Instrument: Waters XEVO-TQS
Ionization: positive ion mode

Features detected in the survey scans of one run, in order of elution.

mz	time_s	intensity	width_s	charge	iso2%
173.833	556	7.1e7	8	-	-
174.025	556	7.0e7	8	-	-
174.089	556	7.0e7	8	-	-
173.641	556	6.9e7	8	-	-
174.153	556	6.5e7	8	-	-
173.577	556	6.2e7	8	-	-
172.360	556	5.8e7	8	-	-
174.217	556	5.8e7	8	-	-
699.999	556	5.1e7	24	-	-
173.513	556	5.1e7	8	-	-
174.281	556	4.9e7	8	-	-
327.064	556	4.2e7	8	-	-
423.681	556	3.8e7	8	-	-
421.696	556	3.8e7	8	-	-
421.824	556	3.7e7	8	-	-
327.000	556	3.7e7	8	-	-
423.937	556	3.7e7	8	-	-
423.617	556	3.6e7	8	-	-
423.745	556	3.5e7	8	-	-
423.873	556	3.5e7	8	-	-
421.952	556	3.4e7	8	-	-
423.809	556	3.3e7	10	-	-
421.632	556	3.3e7	8	-	-
421.888	556	3.2e7	8	-	-
423.489	556	2.9e7	8	-	-
421.568	556	2.7e7	8	-	-
697.567	558	6.5e7	6	-	-
699.871	558	5.5e7	6	-	-
700.063	558	5.4e7	27	-	-
697.823	558	5.2e7	6	-	-
697.695	558	5.2e7	6	-	-
697.439	558	5.1e7	6	-	-
699.935	558	4.8e7	14	-	-
699.679	558	4.7e7	6	-	-
697.951	558	4.6e7	6	-	-
697.375	558	4.2e7	6	-	-
698.335	558	4.1e7	6	-	-
698.399	558	4.0e7	6	-	-
698.527	558	4.0e7	6	-	-
698.463	558	3.6e7	6	-	-
265.722	560	4.3e7	8	-	-
265.594	560	3.7e7	8	-	-
265.914	560	3.7e7	8	-	-
267.899	560	3.7e7	8	-	-
267.771	560	3.7e7	8	-	-
265.850	560	3.6e7	8	-	-
267.963	560	3.6e7	8	-	-
265.658	560	3.5e7	8	-	-
267.707	560	3.5e7	8	-	-
265.530	560	3.4e7	8	-	-
267.835	560	3.4e7	8	-	-
265.786	560	3.4e7	8	-	-
267.643	560	3.3e7	8	-	-
265.978	560	3.3e7	8	-	-
265.466	560	3.1e7	8	-	-
268.028	560	2.9e7	8	-	-
267.579	560	2.9e7	10	-	-
267.451	560	2.9e7	8	-	-
266.042	560	2.9e7	8	-	-
267.515	560	2.9e7	8	-	-
266.107	560	2.8e7	8	-	-
266.171	560	2.7e7	8	-	-
268.156	560	2.7e7	8	-	-
267.387	560	2.3e7	8	-	-
167.173	562	1.1e8	8	-	-
166.789	562	1.1e8	8	-	-
166.853	562	1.0e8	8	-	-
126.253	562	1.0e8	8	-	-
166.725	562	1.0e8	8	-	-
125.548	562	9.8e7	8	-	-
166.661	562	9.5e7	8	-	-
167.237	562	8.9e7	8	-	-
166.597	562	8.9e7	8	-	-
125.484	562	8.5e7	8	-	-
126.317	562	6.3e7	8	-	-
182.798	562	4.0e7	8	-	-
138.869	562	3.9e7	6	-	-
138.804	562	3.8e7	6	-	-
139.125	562	3.7e7	6	-	-
182.414	562	1.5e7	10	-	-
141.814	564	4.4e7	8	-	-
183.054	564	4.3e7	12	-	-
182.670	564	3.7e7	12	-	-
182.542	564	3.2e7	8	-	-
113.957	564	1.8e7	6	-	-
114.021	564	1.7e7	6	-	-
113.765	564	1.5e7	6	-	-
113.701	564	1.1e7	6	-	-
99.868	564	9.7e6	14	-	-
235.499	568	2.5e7	8	-	-
177.803	568	5.9e6	10	-	-
178.188	568	3.9e6	14	-	-
235.755	570	3.3e7	8	-	-
235.883	570	3.2e7	8	-	-
235.947	570	3.2e7	8	-	-
236.011	570	3.0e7	8	-	-
235.691	570	2.9e7	8	-	-
235.627	570	2.8e7	8	-	-
233.962	570	2.8e7	10	-	-
235.819	570	2.7e7	8	-	-
